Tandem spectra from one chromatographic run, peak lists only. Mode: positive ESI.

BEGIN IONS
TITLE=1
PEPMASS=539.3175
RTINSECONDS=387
86.098 4
104.107 83
105.107 7
109.102 3
146.980 6
184.074 27
216.981 3
240.098 5
337.274 12
338.271 2
359.254 3
443.262 3
473.202 5
474.209 2
483.253 100
484.250 12
502.274 4
502.335 17
503.330 5
520.357 2
526.327 4
539.313 6
END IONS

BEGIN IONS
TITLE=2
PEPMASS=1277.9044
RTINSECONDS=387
104.107 11
168.041 7
184.072 59
520.344 100
521.283 8
521.343 25
542.321 7
544.339 15
568.295 6
568.338 5
673.223 5
758.361 5
758.570 51
759.577 19
760.577 6
761.589 9
861.680 5
END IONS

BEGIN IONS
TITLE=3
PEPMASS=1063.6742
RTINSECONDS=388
104.108 24
184.073 20
483.238 4
502.332 3
520.342 100
521.347 35
522.353 6
526.333 3
534.354 3
542.326 16
543.335 6
544.256 2
544.343 88
545.345 24
546.352 3
558.362 3
623.439 5
647.440 3
1061.650 2
1063.677 29
END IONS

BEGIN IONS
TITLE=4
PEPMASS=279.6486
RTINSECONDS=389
104.099 8
107.084 7
125.003 22
131.000 9
135.923 7
136.941 8
136.998 6
149.023 9
154.940 10
161.111 8
162.949 12
163.017 14
172.951 12
184.072 100
190.961 17
192.956 8
198.975 16
210.962 8
216.951 11
216.979 17
228.976 23
249.070 6
END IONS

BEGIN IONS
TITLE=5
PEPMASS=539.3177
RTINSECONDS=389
104.107 55
113.111 5
146.989 6
184.073 24
201.089 4
227.107 4
258.112 5
337.282 5
339.092 3
483.189 5
483.251 100
484.249 10
502.343 5
537.321 3
END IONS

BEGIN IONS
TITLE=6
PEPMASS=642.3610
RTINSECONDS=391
88.049 5
106.067 9
140.071 10
149.139 5
151.070 6
152.069 12
173.079 5
184.074 19
185.082 9
188.094 20
200.082 5
207.997 9
210.088 5
308.303 6
328.261 6
333.210 19
339.226 8
339.292 100
340.299 15
459.308 8
460.318 5
588.343 6
END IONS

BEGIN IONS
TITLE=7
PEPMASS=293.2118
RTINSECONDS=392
79.053 10
91.055 22
93.071 15
95.047 10
96.055 10
105.072 10
107.049 25
108.060 12
109.067 10
119.083 8
121.064 59
122.065 11
135.079 14
136.925 7
149.094 7
151.111 13
164.113 23
172.959 11
177.123 39
237.141 7
270.988 7
293.215 100
END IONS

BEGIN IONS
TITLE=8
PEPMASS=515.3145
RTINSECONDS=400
86.096 7
104.107 100
105.108 5
146.984 11
184.070 2
240.099 6
313.276 19
314.279 4
415.222 2
449.201 3
459.251 74
460.264 3
478.259 5
478.333 12
479.337 6
496.343 3
515.316 4
END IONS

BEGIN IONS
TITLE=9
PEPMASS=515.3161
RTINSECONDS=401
86.092 2
104.107 100
105.108 5
146.981 8
184.072 3
240.099 6
241.106 2
313.275 18
334.961 2
449.205 4
450.205 2
459.177 3
459.251 79
460.251 6
478.264 4
478.331 20
479.337 5
486.295 4
515.310 3
END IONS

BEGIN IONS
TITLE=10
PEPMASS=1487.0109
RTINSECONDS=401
496.342 19
497.345 7
991.529 3
991.676 100
992.508 3
992.572 2
992.681 41
993.707 10
994.713 4
1486.990 25
END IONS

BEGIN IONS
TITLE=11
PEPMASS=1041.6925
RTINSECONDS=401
104.109 31
105.111 5
138.980 3
184.076 30
371.111 3
459.248 4
496.271 6
496.337 100
497.287 4
497.345 31
498.348 9
510.352 4
518.326 10
519.325 5
520.339 3
545.372 4
546.357 88
547.366 31
548.359 4
649.471 3
770.987 3
1041.700 20
END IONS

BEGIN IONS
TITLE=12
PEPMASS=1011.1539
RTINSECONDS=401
104.108 100
184.065 10
496.339 76
497.351 32
518.253 11
518.322 95
519.323 22
520.287 9
520.330 8
END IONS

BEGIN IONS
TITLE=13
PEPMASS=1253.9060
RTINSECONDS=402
86.097 6
104.107 16
184.072 71
272.177 5
478.341 5
496.285 6
496.343 100
497.343 31
511.346 7
518.326 15
519.334 8
524.377 4
758.570 37
759.577 18
760.548 7
760.593 10
761.588 4
770.424 4
861.661 6
991.755 3
992.699 5
1253.895 58
END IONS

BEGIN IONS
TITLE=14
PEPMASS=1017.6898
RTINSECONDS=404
104.107 27
105.112 6
184.074 100
185.075 9
186.076 8
204.080 6
481.299 7
496.300 15
496.339 76
497.296 6
497.348 16
498.356 6
518.256 7
518.315 6
518.343 11
519.280 6
520.325 5
522.355 47
523.365 10
627.444 6
758.576 9
1017.694 15
END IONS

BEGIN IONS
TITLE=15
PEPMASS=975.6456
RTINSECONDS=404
102.054 3
174.120 4
184.077 25
185.078 3
211.151 3
354.827 3
479.319 3
496.255 4
496.343 100
497.270 3
497.345 45
498.344 6
518.324 6
519.318 4
544.336 3
END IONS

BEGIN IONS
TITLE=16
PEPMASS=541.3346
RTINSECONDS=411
86.090 3
104.108 96
105.110 8
124.998 3
146.984 5
155.006 2
184.076 10
240.098 2
314.065 2
339.297 8
361.274 2
364.042 3
441.245 3
445.197 3
461.805 2
475.217 10
485.268 100
486.266 7
490.299 3
504.350 10
523.358 4
524.358 2
END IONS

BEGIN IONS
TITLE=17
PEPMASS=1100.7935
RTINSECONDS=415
104.112 4
184.073 3
522.349 3
597.489 4
619.285 2
721.487 8
722.482 4
724.496 3
756.556 4
757.546 3
758.572 3
759.572 3
780.554 100
781.346 4
781.566 45
782.569 19
783.585 6
END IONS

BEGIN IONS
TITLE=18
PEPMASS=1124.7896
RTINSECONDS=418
104.112 3
138.051 3
184.072 2
204.088 3
402.202 2
594.248 3
721.484 10
722.510 2
780.408 3
780.459 5
780.552 100
781.424 2
781.470 3
781.561 52
782.572 24
783.580 8
END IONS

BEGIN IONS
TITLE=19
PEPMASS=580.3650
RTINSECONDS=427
97.102 7
111.121 5
113.085 5
125.097 11
135.109 5
149.137 7
168.099 5
170.105 5
177.133 5
180.048 7
184.073 100
217.111 22
218.123 6
279.217 6
280.180 5
309.386 5
337.208 5
433.273 5
437.340 12
438.335 6
445.140 5
580.359 5
END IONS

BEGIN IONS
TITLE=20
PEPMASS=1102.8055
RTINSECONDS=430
184.077 14
552.255 5
677.438 5
780.558 100
781.555 34
782.569 26
783.581 10
END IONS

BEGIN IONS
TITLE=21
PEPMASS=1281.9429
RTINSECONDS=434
87.099 5
184.074 100
185.076 12
496.359 6
524.380 49
525.375 25
527.404 5
538.404 9
546.324 5
546.373 6
758.586 29
759.586 13
760.602 6
940.386 5
1281.947 57
END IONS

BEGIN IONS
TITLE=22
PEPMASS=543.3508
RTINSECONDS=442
86.103 3
104.108 92
105.110 6
146.984 6
184.077 10
240.100 4
311.292 2
314.068 3
341.311 15
487.216 2
487.283 100
488.289 9
506.301 6
506.363 10
507.369 9
513.821 2
543.353 3
END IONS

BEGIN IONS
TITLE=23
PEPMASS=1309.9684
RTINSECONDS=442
184.074 35
507.358 4
524.373 100
525.329 5
525.376 43
784.601 9
786.605 24
787.604 6
788.605 4
1047.745 29
1048.745 20
1049.751 9
1148.863 4
1307.940 10
1307.991 14
1309.984 27
END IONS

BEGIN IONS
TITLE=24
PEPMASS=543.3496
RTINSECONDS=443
86.099 7
104.107 100
105.111 6
146.983 10
184.071 4
240.099 6
341.309 9
477.208 2
487.192 3
487.284 100
488.287 6
506.372 6
507.361 3
543.353 3
END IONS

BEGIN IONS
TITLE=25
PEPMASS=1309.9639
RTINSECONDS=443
104.106 9
184.073 10
185.077 8
524.305 6
524.373 100
525.380 20
526.382 5
539.398 5
546.338 9
764.582 4
780.522 4
786.616 15
787.613 7
788.111 5
1047.739 4
1307.856 5
1307.920 6
1308.011 4
1309.955 29
END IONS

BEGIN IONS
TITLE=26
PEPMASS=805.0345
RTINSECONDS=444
184.045 5
184.074 100
185.082 7
413.298 4
477.358 6
546.398 4
619.444 4
623.517 4
625.544 4
715.968 5
758.456 4
759.595 4
780.609 4
802.510 8
802.598 6
END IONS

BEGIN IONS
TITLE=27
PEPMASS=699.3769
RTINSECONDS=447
104.106 7
125.004 4
146.981 6
149.101 4
155.007 6
163.074 5
173.085 4
184.074 100
185.080 4
193.163 6
227.132 6
267.095 4
267.268 6
339.305 5
341.298 9
351.212 5
395.337 7
396.317 5
397.333 5
439.344 86
440.342 27
463.345 14
END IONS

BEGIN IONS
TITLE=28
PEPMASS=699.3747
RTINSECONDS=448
81.034 4
86.097 6
95.086 4
99.043 8
109.102 8
146.983 3
162.057 3
184.074 100
185.078 6
246.068 3
249.262 3
263.092 4
267.268 6
339.298 3
341.301 5
395.314 9
396.324 4
439.345 85
440.296 3
440.345 27
463.339 16
464.355 6
END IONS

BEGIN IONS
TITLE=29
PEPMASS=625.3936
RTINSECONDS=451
125.001 3
184.074 100
185.078 8
393.974 3
477.990 3
540.013 5
541.004 2
621.965 2
622.036 38
623.039 12
END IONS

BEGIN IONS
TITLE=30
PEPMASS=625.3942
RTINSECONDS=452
86.099 3
184.075 100
185.076 8
289.943 3
351.973 2
393.970 2
439.349 5
440.341 2
455.995 3
477.992 4
540.015 8
558.023 3
559.016 2
622.034 52
623.038 15
END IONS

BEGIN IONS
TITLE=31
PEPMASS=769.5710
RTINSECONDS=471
49.013 3
153.166 3
173.090 3
184.074 100
185.081 4
336.171 3
374.205 3
627.514 3
758.580 11
760.592 5
END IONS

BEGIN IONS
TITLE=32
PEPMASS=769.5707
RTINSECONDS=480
58.889 3
179.067 3
184.075 100
439.254 3
627.546 8
629.577 3
740.465 3
753.602 4
758.587 10
759.568 3
760.577 4
END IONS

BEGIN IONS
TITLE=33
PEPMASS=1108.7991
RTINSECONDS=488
146.974 2
184.071 4
288.028 2
313.266 2
572.236 2
721.457 6
721.511 5
722.453 3
723.492 3
724.488 2
780.553 100
781.438 2
781.562 56
782.487 2
782.567 35
783.495 3
783.547 4
783.589 5
END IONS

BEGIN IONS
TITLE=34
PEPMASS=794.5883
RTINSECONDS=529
86.099 7
98.982 5
129.074 5
183.108 5
184.073 100
185.071 12
186.085 5
294.216 5
510.283 5
586.872 5
621.497 5
655.563 7
735.565 5
780.547 6
784.585 5
792.563 6
792.617 9
END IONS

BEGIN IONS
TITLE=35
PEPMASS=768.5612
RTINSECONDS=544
97.103 3
123.115 3
168.184 2
175.150 3
184.075 100
185.076 10
203.182 4
213.171 2
341.306 6
342.309 2
507.396 2
627.543 11
628.513 3
628.555 4
629.542 4
END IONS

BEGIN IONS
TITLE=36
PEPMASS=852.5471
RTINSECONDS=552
113.065 4
149.097 4
184.073 100
185.071 4
214.107 4
265.995 4
268.000 8
284.004 15
286.007 4
293.208 12
303.997 4
489.221 4
551.513 4
671.506 5
679.464 5
850.578 4
852.541 4
END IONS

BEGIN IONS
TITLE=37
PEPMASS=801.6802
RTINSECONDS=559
184.073 55
185.080 4
401.343 100
402.285 3
402.349 31
403.352 5
END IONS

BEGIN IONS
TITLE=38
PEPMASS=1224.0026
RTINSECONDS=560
184.077 3
423.325 100
424.270 3
424.326 33
425.333 6
441.287 2
441.336 20
442.340 7
823.661 13
824.662 11
END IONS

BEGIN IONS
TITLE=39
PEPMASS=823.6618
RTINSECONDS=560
97.063 4
125.061 5
184.074 100
405.436 4
423.328 73
424.330 35
425.327 7
441.340 8
442.336 9
443.352 7
464.355 5
539.290 4
572.309 4
629.457 4
645.461 5
821.562 4
END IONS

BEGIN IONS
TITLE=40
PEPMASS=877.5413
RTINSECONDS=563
125.000 7
184.075 100
185.076 10
268.004 23
269.006 7
284.003 66
285.002 9
286.001 7
305.983 7
309.195 7
322.016 14
325.000 9
478.329 7
525.394 6
551.292 6
562.259 10
563.253 11
564.283 7
577.525 15
599.515 7
603.550 6
809.591 6
END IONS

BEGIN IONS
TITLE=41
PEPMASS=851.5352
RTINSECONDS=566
104.113 5
120.967 6
184.075 100
189.114 5
221.199 5
249.967 6
252.014 5
265.985 8
268.010 15
281.993 8
283.009 6
284.002 44
284.998 10
293.212 9
305.986 21
322.019 7
448.157 5
478.344 8
521.322 7
522.351 7
552.477 5
588.286 5
END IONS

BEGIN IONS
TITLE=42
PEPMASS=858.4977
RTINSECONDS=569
184.026 5
184.075 100
185.083 10
186.033 4
197.027 3
208.000 7
266.985 4
268.005 13
284.001 20
284.998 5
286.003 4
305.984 11
306.979 5
313.280 5
322.014 4
347.036 5
575.506 9
599.513 6
673.510 5
854.497 4
856.482 4
856.576 9
END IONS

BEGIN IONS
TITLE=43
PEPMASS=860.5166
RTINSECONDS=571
124.999 6
135.102 5
184.074 100
185.034 6
185.076 5
196.148 5
207.999 6
247.213 5
247.911 4
262.947 7
268.007 25
282.986 6
284.000 33
285.008 6
322.013 11
387.240 4
520.178 4
567.207 4
594.379 5
603.540 6
675.576 5
679.611 4
END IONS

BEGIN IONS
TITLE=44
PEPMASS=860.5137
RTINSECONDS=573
86.098 10
102.090 6
123.075 5
125.101 7
184.074 100
185.070 7
185.093 7
203.140 6
207.996 7
261.186 6
268.006 19
269.036 6
284.004 16
284.999 7
305.988 8
313.280 5
320.150 5
322.015 7
575.519 7
599.504 6
667.475 6
858.507 7
END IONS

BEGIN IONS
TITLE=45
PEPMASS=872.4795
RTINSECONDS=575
86.095 5
95.048 5
98.986 8
184.075 100
185.077 7
242.933 6
266.993 8
268.005 24
277.211 7
280.996 4
281.998 6
283.997 28
306.007 5
322.032 9
325.025 5
382.049 5
426.262 8
478.327 5
484.292 5
575.511 16
577.531 10
703.377 5
END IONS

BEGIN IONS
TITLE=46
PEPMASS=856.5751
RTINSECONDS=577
120.971 5
184.074 100
185.082 7
203.185 5
208.001 6
221.069 6
267.992 5
282.006 8
283.999 35
295.025 4
305.986 40
306.979 10
307.983 5
341.300 4
363.283 5
551.504 8
575.509 7
673.532 7
697.488 6
856.580 7
END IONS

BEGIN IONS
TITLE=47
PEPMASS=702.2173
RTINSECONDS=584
167.054 14
184.073 21
223.066 50
224.064 13
225.051 12
281.055 12
285.012 46
286.008 8
299.063 55
300.067 14
301.058 16
341.014 11
355.072 100
356.076 32
357.069 20
359.033 74
360.029 22
361.034 11
371.106 23
429.090 22
430.094 13
431.098 14
END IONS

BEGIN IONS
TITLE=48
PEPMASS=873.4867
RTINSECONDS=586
137.131 7
184.034 6
184.074 90
266.007 8
268.007 42
269.008 14
281.982 8
282.008 17
283.148 6
283.952 6
284.001 100
284.999 17
286.004 6
322.014 13
335.327 6
389.939 7
475.063 7
560.230 6
575.516 8
577.513 15
659.351 7
671.264 7
END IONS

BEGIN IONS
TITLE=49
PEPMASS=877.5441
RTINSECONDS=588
104.104 5
184.074 32
268.006 60
269.008 9
270.008 6
281.997 10
284.000 100
285.001 17
305.981 15
313.258 5
322.017 16
323.016 6
522.230 6
548.247 5
560.244 7
562.256 6
575.501 6
576.511 5
577.518 20
578.252 12
578.533 12
599.506 6
END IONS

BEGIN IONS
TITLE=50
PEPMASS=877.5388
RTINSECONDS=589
104.104 7
184.075 25
191.110 5
265.251 4
268.006 37
269.014 8
281.976 5
284.001 100
285.007 13
286.008 4
305.983 25
322.010 12
323.014 7
478.342 4
520.207 4
576.504 4
577.518 12
578.267 4
578.527 6
600.509 4
603.532 5
840.477 4
END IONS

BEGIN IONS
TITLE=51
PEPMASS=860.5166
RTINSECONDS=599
109.103 7
184.074 100
208.003 9
232.032 5
267.001 7
268.008 29
284.001 64
285.000 14
285.999 6
288.278 7
293.076 6
305.982 17
306.984 6
321.911 5
322.014 15
369.351 5
504.336 6
507.362 7
575.497 15
577.516 21
675.546 6
857.580 5
END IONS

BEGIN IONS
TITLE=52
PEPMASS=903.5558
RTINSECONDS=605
91.057 7
184.074 64
185.075 11
191.184 7
199.115 7
267.002 7
268.004 33
284.003 100
285.007 12
293.212 17
305.982 13
322.021 10
325.009 9
341.307 10
590.282 7
603.544 11
605.473 7
627.523 7
628.545 7
732.566 7
734.563 7
735.574 7
END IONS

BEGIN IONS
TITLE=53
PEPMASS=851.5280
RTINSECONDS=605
123.120 6
139.075 5
184.075 26
239.233 8
268.005 53
269.001 12
269.978 6
281.996 10
283.999 100
284.994 7
306.000 6
308.189 5
322.013 17
323.005 8
549.476 7
551.506 12
552.497 8
562.236 7
578.263 5
582.314 6
631.503 6
764.450 6
END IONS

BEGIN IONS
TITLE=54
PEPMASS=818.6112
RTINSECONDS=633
110.096 7
123.118 6
184.072 100
189.101 5
243.215 6
259.007 6
275.204 9
277.217 12
283.283 5
293.219 32
370.370 6
383.332 7
491.379 14
492.378 5
506.361 6
508.404 6
521.361 10
629.489 10
630.486 6
630.533 6
815.583 8
END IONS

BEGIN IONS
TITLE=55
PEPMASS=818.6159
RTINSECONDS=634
81.071 8
109.106 5
167.105 7
184.074 100
185.080 10
188.151 5
230.134 5
263.188 6
263.247 5
293.214 15
369.346 10
491.376 14
503.293 5
507.358 10
521.351 18
522.357 5
629.435 5
631.471 5
799.589 5
815.585 6
816.577 5
816.637 5
END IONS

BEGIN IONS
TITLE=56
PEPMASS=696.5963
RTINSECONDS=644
105.072 6
110.100 9
111.118 10
113.099 6
135.117 16
147.122 27
151.150 7
161.132 19
170.126 7
173.127 6
175.151 7
184.078 7
207.206 10
215.180 16
221.150 6
243.206 8
293.201 7
311.230 7
369.300 6
369.353 100
370.359 37
383.335 21
END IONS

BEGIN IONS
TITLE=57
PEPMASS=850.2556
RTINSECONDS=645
223.064 25
224.066 8
281.054 11
285.009 23
297.087 14
298.082 7
299.061 53
301.062 15
355.071 100
356.074 44
357.074 20
359.028 24
360.028 13
371.103 74
372.107 11
373.091 16
415.044 10
429.094 32
430.095 12
431.089 9
445.123 20
446.120 8
END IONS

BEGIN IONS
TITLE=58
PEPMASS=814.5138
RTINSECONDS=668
124.997 6
146.981 7
157.103 5
164.002 5
184.038 5
184.074 100
185.082 10
186.074 4
197.080 4
263.135 4
369.351 4
629.479 11
697.474 4
698.475 5
733.415 4
751.545 5
752.473 4
753.464 4
755.488 4
756.564 9
757.582 6
812.601 9
END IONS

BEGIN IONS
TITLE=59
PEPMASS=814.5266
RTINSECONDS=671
120.967 5
146.979 10
161.113 3
184.073 100
185.079 8
186.079 6
187.064 4
197.078 8
248.976 4
295.215 4
369.347 7
456.257 5
629.477 5
753.474 10
754.483 13
756.526 3
756.577 4
810.563 4
812.568 4
END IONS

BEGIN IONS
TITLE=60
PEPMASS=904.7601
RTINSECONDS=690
146.980 9
184.074 29
229.193 10
239.096 9
275.198 18
277.216 17
293.212 100
294.214 10
305.991 14
333.210 9
355.061 10
577.525 26
578.533 18
603.461 21
604.477 12
605.477 38
606.484 16
615.499 12
631.499 49
632.515 17
633.494 12
789.540 10
END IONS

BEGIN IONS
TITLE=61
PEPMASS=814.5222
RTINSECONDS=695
86.090 4
111.114 4
146.950 4
146.982 7
184.002 4
184.073 100
185.075 13
551.500 5
559.354 4
627.456 6
628.491 5
629.461 4
629.499 9
697.475 12
698.476 4
753.483 7
754.462 4
756.538 6
757.555 8
811.628 4
812.550 4
END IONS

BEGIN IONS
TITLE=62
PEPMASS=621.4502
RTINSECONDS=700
161.140 29
253.086 34
253.110 100
289.946 28
291.946 32
310.941 24
353.983 30
393.976 30
475.904 26
475.993 41
477.979 39
540.014 79
END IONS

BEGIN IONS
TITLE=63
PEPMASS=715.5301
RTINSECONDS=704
95.088 4
135.116 3
149.133 4
167.051 3
291.199 4
313.076 3
333.205 34
334.209 10
335.221 7
349.166 5
369.349 3
405.314 9
712.582 3
715.528 100
END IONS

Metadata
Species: Mus musculus
Instrument: maXis
Study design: Blood samples from antibiotic-treated mice were profiled by mass spectrometry.
Method: maXis qTOF
Material: blood
Title: Antibiotic Mice blood 2.11.19
Tags: antibiotics
